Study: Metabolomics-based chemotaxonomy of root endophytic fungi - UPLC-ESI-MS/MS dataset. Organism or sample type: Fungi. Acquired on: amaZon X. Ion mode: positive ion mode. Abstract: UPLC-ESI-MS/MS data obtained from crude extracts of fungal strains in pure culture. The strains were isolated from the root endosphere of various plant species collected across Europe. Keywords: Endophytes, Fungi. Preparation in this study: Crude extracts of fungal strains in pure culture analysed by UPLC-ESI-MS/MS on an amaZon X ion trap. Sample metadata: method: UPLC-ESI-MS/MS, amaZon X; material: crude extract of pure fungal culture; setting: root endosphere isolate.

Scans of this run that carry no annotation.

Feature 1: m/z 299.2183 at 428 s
**50-100%** 257.0341
**15-50%** 279.1004 281.0320
**4-15%** 171.1154 258.0891 280.0922
**0-4%** 133.0532 155.0667 194.9966 282.0862

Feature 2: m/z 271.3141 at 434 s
**50-100%** 171.0188 228.2094 235.1175 250.9589 253.0843 254.0217 254.2480
**15-50%** 133.0210 186.0839 217.0530

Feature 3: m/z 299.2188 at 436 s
**50-100%** 257.0188 279.1384
**15-50%** 280.1150 281.0248
**4-15%** 177.0151 258.0001 265.0743 281.1701
**0-4%** 149.0931 180.0474

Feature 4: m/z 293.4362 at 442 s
**50-100%** 151.0971 177.0452 183.0402 209.0227 217.0953 249.1845 274.1915 275.1257
**15-50%** 137.0841 208.0758

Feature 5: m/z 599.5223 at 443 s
**50-100%** 555.2710 580.0732 581.1799 583.0941
**15-50%** 423.2213 451.1313 537.1934 580.2868 580.9748 582.1853

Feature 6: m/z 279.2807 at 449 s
**50-100%** 135.0712 149.0600 261.0997 264.0277
**15-50%** 157.1577 159.0139 221.1489 241.1217 243.0824 259.0062

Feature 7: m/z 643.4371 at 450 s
**50-100%** 599.2496 624.2006 625.1060 627.1576
**15-50%** 281.0767 361.1313 362.0208 578.9208 623.0839 626.1406

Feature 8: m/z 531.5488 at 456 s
**50-100%** 259.0237
**15-50%** 217.0529 260.0274 273.0000 445.0862 513.0446
**4-15%** 273.9768 485.0204 512.1112 514.0603

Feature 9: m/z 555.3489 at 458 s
**50-100%** 511.1757 519.1385 536.1965 537.0602 538.0867 539.0290
**15-50%** 308.1101 423.2417 483.0752 493.2393

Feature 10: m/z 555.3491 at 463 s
**50-100%** 511.1926 536.1852 537.1610 538.2152
**15-50%** 457.2045 508.9914 513.0425 517.8663 539.0829 546.6179

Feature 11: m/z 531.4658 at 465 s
**50-100%** 259.0447 512.1035 513.1298
**15-50%** 272.9765 387.2060 431.1888 494.0863 495.2108 514.1024 515.1627

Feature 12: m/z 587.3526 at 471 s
**50-100%** 569.1908
**15-50%** 417.1936 503.1682 570.1901
**4-15%** 363.1309 504.1964 551.1610 568.2565 571.2301
**0-4%** 502.1436

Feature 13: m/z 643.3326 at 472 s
**50-100%** 599.2223 624.1367 625.2013 626.1448
**15-50%** 364.0699 418.1493 501.2078 608.1725 623.2031 627.2650

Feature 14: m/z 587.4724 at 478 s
**50-100%** 569.1761
**15-50%** 503.1707 570.1775 571.1870
**4-15%** 345.1344 363.1576 417.1502 485.1201 504.1515 568.2834

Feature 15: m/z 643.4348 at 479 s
**50-100%** 599.2540 624.2211 625.1598 626.2056
**15-50%** 421.0974 555.1658 598.0427 606.2181 625.3448 627.2083

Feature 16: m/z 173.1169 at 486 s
**50-100%** 143.0222 152.9902 155.0844
**15-50%** 101.0506

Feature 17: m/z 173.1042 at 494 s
**50-100%** 129.1438 135.0531 148.8745
**15-50%** 130.9879 131.9143

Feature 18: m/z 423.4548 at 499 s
**50-100%** 295.1386 365.1525 369.0960
**15-50%** 279.0842 293.1783 334.2092 335.0666 350.9792 351.2046 407.0823

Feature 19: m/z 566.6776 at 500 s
**50-100%** 483.0984
**15-50%** 484.1097 505.0996 519.1251 521.1082 534.0846
**4-15%** 509.0697 520.1195 522.1205 535.0658

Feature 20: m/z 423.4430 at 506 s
**50-100%** 405.2328
**15-50%** 295.1625 335.1498 353.1558 367.2064 379.1452 387.2070 395.2972 404.2181 407.2053

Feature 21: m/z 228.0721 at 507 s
**50-100%** 171.0076 209.0517
**15-50%** 191.0609 192.0734
**4-15%** 149.0187 163.1296 164.1779 165.1644 172.0266 210.0465

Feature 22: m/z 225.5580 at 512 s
**50-100%** 207.0721
**15-50%** 189.0468
**4-15%** 161.1099 163.1098 165.0748 168.9988 179.1040 208.0678
**0-4%** 162.0941 190.0014

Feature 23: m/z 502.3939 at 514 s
**50-100%** 487.0769
**15-50%** 445.0656 458.1189 459.1046 473.0727 475.0941 484.0889 488.0511 489.0630
**4-15%** 419.0558

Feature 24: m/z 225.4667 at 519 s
**50-100%** 207.0771
**4-15%** 123.0721 135.1705 161.0988 163.1030 165.0886 169.0601 179.0130 189.0760 208.0521

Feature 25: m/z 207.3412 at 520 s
**50-100%** 161.1133 163.1191 189.0609
**15-50%** 135.0429 165.0756
**4-15%** 121.0484 123.1578 133.0936 171.0987 179.0254

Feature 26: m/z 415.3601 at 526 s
**50-100%** 119.0877
**15-50%** 295.0427 397.1614
**4-15%** 120.0759 127.0532 133.0574 247.0064 277.0169 279.0491
**0-4%** 295.9703

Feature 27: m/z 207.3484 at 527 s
**50-100%** 189.0208
**15-50%** 145.0463 161.0800 162.9507 165.0295 177.1034
**4-15%** 117.1483 149.0532 179.0222 187.1515

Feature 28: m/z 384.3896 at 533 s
**50-100%** 174.0786 300.0955 322.1593 366.1028
**15-50%** 130.0682 160.0248 258.0491 282.0753 294.1537 304.1615

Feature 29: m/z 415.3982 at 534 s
**50-100%** 119.0805
**15-50%** 295.0580 397.1852 398.1562
**4-15%** 133.0394 247.0708 279.0767 370.1696 393.2348 396.0862

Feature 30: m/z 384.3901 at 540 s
**50-100%** 174.0665 300.0980 366.1303
**15-50%** 130.0674 160.0756 282.0637 294.1263 304.1415 322.1204 367.1667

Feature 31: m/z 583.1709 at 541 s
**50-100%** 565.1884
**15-50%** 375.1838 449.1092 499.1666 566.1912 567.1877
**4-15%** 305.0948 413.1660 431.1587 539.1699

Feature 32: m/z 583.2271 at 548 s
**50-100%** 565.1938
**15-50%** 359.1308 375.1765 539.2300 564.1302 566.1831 567.1478
**4-15%** 305.0551 431.1781 563.2000

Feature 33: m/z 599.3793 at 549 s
**50-100%** 555.2371 581.1650 582.1362
**15-50%** 387.2133 499.1772 515.2439 556.1789 563.1106 580.1409 583.2574

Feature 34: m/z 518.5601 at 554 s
**50-100%** 184.0266 500.2926
**15-50%** 501.2147
**4-15%** 499.1265 502.2882
**0-4%** 185.0442 473.0958 487.1667 499.2988 501.4338

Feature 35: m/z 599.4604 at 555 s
**50-100%** 555.2285 581.1774 582.1742
**15-50%** 423.1731 511.2027 556.2155 566.9445 567.1907 571.1500 580.2151

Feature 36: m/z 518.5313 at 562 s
**50-100%** 500.2542
**15-50%** 184.0394 501.2306
**4-15%** 435.1630 499.2688 502.2481
**0-4%** 277.1431 350.0856 476.5531 508.1156

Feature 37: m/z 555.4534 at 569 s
**50-100%** 315.1053 333.1864
**15-50%** 387.2425 493.1701 511.0984 525.0452 536.3209 537.1233 538.3250 539.0778

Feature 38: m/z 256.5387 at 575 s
**50-100%** 173.0455
**15-50%** 163.1633 171.0460 181.0800 212.9908 237.2385 238.0213
**4-15%** 158.8969 210.0620 219.2766

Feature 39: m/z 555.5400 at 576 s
**50-100%** 493.1159
**15-50%** 477.1770 491.2157 492.1336 511.2075 535.1260 536.1848 537.1031 538.1923 539.1483

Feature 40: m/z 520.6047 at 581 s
**50-100%** 184.0443 502.3065
**15-50%** 503.2667
**0-4%** 184.9598 186.0801 504.2912

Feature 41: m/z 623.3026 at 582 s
**50-100%** 423.1916 551.1673 569.1837
**15-50%** 369.1138 424.1698 441.1354 477.2103 495.1840
**4-15%** 478.2300 570.2322

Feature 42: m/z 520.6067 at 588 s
**50-100%** 184.0628 502.3456
**15-50%** 503.2694
**4-15%** 504.1913
**0-4%** 185.1053 315.0946 365.0364

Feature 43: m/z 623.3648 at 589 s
**50-100%** 369.1039 423.1599 495.1982 510.2219 551.1086 569.2098 570.2674 606.2037
**15-50%** 441.1981 477.2670

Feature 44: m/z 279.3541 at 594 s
**50-100%** 208.0962
**15-50%** 121.1187 135.0827 145.1471 149.0861 167.1123 177.0655 181.0738 191.0463 209.0701

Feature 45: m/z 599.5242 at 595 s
**50-100%** 460.2800 511.2402 515.1252 539.1714 555.2635 580.2222 581.2147 582.4310
**15-50%** 513.2288 583.1748

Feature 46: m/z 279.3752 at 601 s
**50-100%** 208.0616
**15-50%** 121.0993 135.1260 145.0873 149.1289 177.0378 180.9892 207.1330 209.0389
**4-15%** 190.9995

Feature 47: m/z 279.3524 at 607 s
**50-100%** 207.0926 208.0860
**15-50%** 121.1083 135.0753 145.1194 149.0599 177.0442 181.0001 191.1213 209.1229

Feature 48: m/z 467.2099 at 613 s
**50-100%** 365.1104 449.2485
**15-50%** 321.1259 337.0562 338.1406 405.2116 425.2711
**4-15%** 347.0612 366.0664 450.2658

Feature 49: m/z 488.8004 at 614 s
**50-100%** 403.1396 469.1945 471.2702
**15-50%** 199.1725 227.1327 243.0912 245.0960 359.1274 404.1403 470.2085

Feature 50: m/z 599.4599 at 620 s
**50-100%** 377.2389 581.1303
**15-50%** 467.2068 515.2469 552.2515 555.1782 559.0991 580.1713 582.2956 583.1666

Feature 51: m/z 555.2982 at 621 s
**50-100%** 351.1242 495.2372 511.2319 535.2476 536.2842 537.1422
**15-50%** 441.1882 467.1609 493.1789 538.2623

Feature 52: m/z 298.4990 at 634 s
**50-100%** 219.0852 243.1386 279.1969
**15-50%** 129.0273 197.1021 200.0831 223.1159 251.1163 263.1230 281.1691

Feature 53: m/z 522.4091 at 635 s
**50-100%** 504.3254
**15-50%** 184.0336 505.2511
**4-15%** 505.4308 506.3306
**0-4%** 185.0033 246.1984 393.9621 469.1261 505.9707

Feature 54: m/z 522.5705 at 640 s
**50-100%** 504.3293
**15-50%** 184.0888 503.1577 505.2455
**4-15%** 347.2198 437.0215 485.4441 488.2415 500.9810 506.1215

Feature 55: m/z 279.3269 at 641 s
**50-100%** 208.0844
**15-50%** 181.0624 209.0725
**4-15%** 121.1277 131.0550 139.0807 159.1682 164.9623 173.1441 207.0279

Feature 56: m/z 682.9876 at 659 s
**50-100%** 619.2140 665.3110
**15-50%** 459.1231 557.2347 597.2247 599.2272 620.2031 663.2143 664.3055 666.2109

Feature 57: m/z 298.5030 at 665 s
**50-100%** 151.1153 169.0291 217.1782 233.1485 263.2416 279.0251
**15-50%** 225.0529 239.1155 261.1192 279.3304

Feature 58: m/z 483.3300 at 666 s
**50-100%** 339.0466 399.0927 439.1669 465.2189
**15-50%** 225.0714 269.0583 269.9687 381.0217 464.1826 466.1808

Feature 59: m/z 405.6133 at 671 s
**50-100%** 361.2159 387.1975
**15-50%** 261.1258 388.1573
**4-15%** 303.1144 321.1449 358.0483 362.0945 362.3066
**0-4%** 262.1796

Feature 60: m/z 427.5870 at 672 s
**50-100%** 324.3447 383.1755 409.2024
**15-50%** 325.3542 410.1675
**4-15%** 309.2937 384.2251 385.2270 391.3611 411.1946

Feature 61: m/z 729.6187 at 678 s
**50-100%** 505.1915
**15-50%** 473.1428 506.1607
**0-4%** 393.0940 474.1633

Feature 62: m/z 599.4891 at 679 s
**50-100%** 581.1580
**15-50%** 457.1030 555.2658 582.2223 583.3900
**4-15%** 415.2787 429.1959 539.4945 580.2018 582.7719

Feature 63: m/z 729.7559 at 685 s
**50-100%** 505.1587
**15-50%** 506.1379
**4-15%** 473.1712 507.1309 583.3182 643.2524
**0-4%** 393.1209 474.1496 710.2245 711.3430

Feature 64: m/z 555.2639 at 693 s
**50-100%** 283.2038 371.2194 536.1393 537.2936 539.1334
**15-50%** 465.3432 473.1149 511.2280 518.1744 536.3180

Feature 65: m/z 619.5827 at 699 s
**50-100%** 437.1994
**15-50%** 438.1899 499.3539 507.2896 600.2064 601.0599 602.1946
**4-15%** 508.2555 575.2133 583.2267

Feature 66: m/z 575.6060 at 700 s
**50-100%** 393.1855 557.2261
**15-50%** 295.1687 455.3253 475.1223 489.2786 531.1492 555.1400 559.1697 573.4045

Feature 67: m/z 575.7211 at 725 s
**50-100%** 559.1824
**15-50%** 295.1045 389.1209 531.2325 541.1312 557.2588 558.1268
**4-15%** 405.2419 493.1626 529.1415

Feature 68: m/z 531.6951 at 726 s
**50-100%** 417.2696 485.0447 486.1145 487.3549 499.1547 506.6922 507.1790 512.4945 513.0581 514.5858

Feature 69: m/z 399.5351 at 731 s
**50-100%** 370.2528 381.2246
**15-50%** 311.3058 363.4458 371.2868 380.3452 381.4012 382.3650 383.2396 388.6789

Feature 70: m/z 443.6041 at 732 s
**50-100%** 427.2945
**15-50%** 409.2569
**4-15%** 283.1406 385.2417 425.2639
**0-4%** 301.1381 311.3477 339.2412 424.2638 426.2744

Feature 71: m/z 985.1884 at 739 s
**50-100%** 956.6860
**15-50%** 843.5850 957.6780
**4-15%** 560.2907 730.4946 786.4868 844.6288 871.6023 899.5523 958.6998

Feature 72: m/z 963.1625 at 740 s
**50-100%** 849.6121
**15-50%** 623.3989 736.4727 850.5424 934.6870
**4-15%** 340.2168 510.3355 566.4093 624.4108 935.6564

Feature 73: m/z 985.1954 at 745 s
**50-100%** 956.7035 957.6760
**15-50%** 843.6239 958.6332
**4-15%** 786.5742 787.5842 844.5927 870.7061 871.5802 899.6222

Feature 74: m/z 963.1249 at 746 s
**50-100%** 849.5544
**15-50%** 340.2645 623.3696 637.3907 750.4612 850.5210 863.6201 864.5842 934.6637
**4-15%** 792.5782

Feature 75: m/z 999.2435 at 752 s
**50-100%** 970.7282
**15-50%** 857.6281 971.6462 972.6902
**4-15%** 744.5742 800.5929 858.6259 884.6158 885.5953 913.7155

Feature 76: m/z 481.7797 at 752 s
**50-100%** 355.1979
**15-50%** 356.2229
**4-15%** 425.2984 449.1606 462.1935 463.1599
**0-4%** 310.1218 397.1213 425.7668 465.3125

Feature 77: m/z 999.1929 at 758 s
**50-100%** 970.7139
**15-50%** 857.6525 971.6539
**4-15%** 744.5438 800.5795 858.6118 885.5624 913.6343 954.7271 972.6448

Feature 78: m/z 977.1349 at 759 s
**50-100%** 863.6029
**15-50%** 354.2849 637.4122 750.4841 864.5352 948.6982
**4-15%** 510.3461 580.4108 623.3862 949.7202

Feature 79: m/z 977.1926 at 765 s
**50-100%** 863.5777
**15-50%** 354.2740 637.3574 750.4971 864.5634 948.6243
**4-15%** 510.3663 580.3819 623.3392 949.6415

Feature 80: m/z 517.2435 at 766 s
**50-100%** 361.1838 362.1729 502.7711 507.7482
**15-50%** 383.1853 439.2098 474.2969 508.2320 508.7676 509.2554

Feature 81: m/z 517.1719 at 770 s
**50-100%** 361.2093 361.6888 382.7423 417.7526 508.2820 515.3176
**15-50%** 362.2230 389.6820 507.7274 509.2346

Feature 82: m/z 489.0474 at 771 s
**50-100%** 241.1532 432.2873
**15-50%** 156.0894 199.0706 227.1499 340.1808 354.2412 432.7972 453.3009 478.3061

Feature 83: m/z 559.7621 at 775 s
**50-100%** 335.2120 388.1987 431.1781 513.3650 515.3534 524.0282 536.0858 536.7279 540.4736 543.1752

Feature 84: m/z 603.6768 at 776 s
**50-100%** 393.0741 460.1159 523.3656 570.2444 580.1794 584.2764 585.2603 593.7720 599.2109 601.1476

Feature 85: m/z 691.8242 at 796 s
**50-100%** 646.2665 672.2671 673.2867 674.2819 675.3555
**15-50%** 350.1639 481.1498 647.3960 655.3083 657.2953

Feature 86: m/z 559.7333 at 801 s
**50-100%** 439.3516 515.0640 540.2875 541.1448
**15-50%** 336.8665 345.1182 376.0027 479.1953 496.4826 523.3788

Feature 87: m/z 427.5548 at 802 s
**50-100%** 380.2503 409.0989 409.3347
**15-50%** 146.9277 284.0844 285.0219 301.2812 391.2317 408.2093 410.0537

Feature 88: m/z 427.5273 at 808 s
**50-100%** 309.2049 381.2656 409.2633
**15-50%** 255.0445 283.2292 285.1362 379.2287 380.2841 407.3014 408.3337

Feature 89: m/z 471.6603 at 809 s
**50-100%** 172.0807 467.2054
**15-50%** 285.9913 359.2074 425.2788 434.3263 435.2679 453.2893
**4-15%** 329.1888 395.3492

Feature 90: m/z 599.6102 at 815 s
**50-100%** 429.2386 581.3870
**15-50%** 391.1860 467.1903 485.3115 487.3665 499.1772 515.2946 555.2074 582.1666

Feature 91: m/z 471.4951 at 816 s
**50-100%** 172.1008
**15-50%** 285.9510 317.2537 359.2244 380.2366 392.6988 409.1816 417.2437 436.2613 453.3013

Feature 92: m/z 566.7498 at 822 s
**50-100%** 341.2906 387.2512
**15-50%** 387.7169 388.2205 388.7407
**4-15%** 342.2838 386.2393 415.2605 489.1979 507.2159

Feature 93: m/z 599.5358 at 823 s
**50-100%** 429.2122 485.1566 487.2998 555.2191 581.3099 582.3008
**15-50%** 419.2874 467.2048 485.3831 543.4840

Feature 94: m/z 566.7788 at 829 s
**50-100%** 341.3601 387.2550 387.7230 388.2484 548.4972 551.3317
**15-50%** 342.3367 385.7304 386.2431 549.4607

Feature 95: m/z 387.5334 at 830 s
**50-100%** 341.2859
**15-50%** 172.1682 254.0775
**4-15%** 201.9011 232.9924 241.0222 255.0438 267.2567 275.1657 342.3094

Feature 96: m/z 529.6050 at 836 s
**50-100%** 342.1679 469.1934
**15-50%** 244.0577 343.2145 353.1270 359.1694 455.1591 470.2269 485.2131 497.2171

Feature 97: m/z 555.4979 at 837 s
**50-100%** 270.2855 311.2607 471.2948 511.2331
**15-50%** 283.1786 508.2191 509.0463 537.3532 538.2701 539.3571

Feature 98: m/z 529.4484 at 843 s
**50-100%** 469.2300 510.3041 511.2755
**15-50%** 342.1620 343.2076 470.2637 483.3681 485.2740 497.2155 512.3519

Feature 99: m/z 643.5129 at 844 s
**50-100%** 363.1957 599.2335
**15-50%** 364.2599 535.3276 557.2396 581.2244 597.2555 625.2889 626.4472 627.2418

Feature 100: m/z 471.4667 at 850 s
**50-100%** 172.1042
**15-50%** 453.3135
**4-15%** 173.1198 285.9700 286.2593 288.0287 288.7294 319.2348 426.3540 469.3305
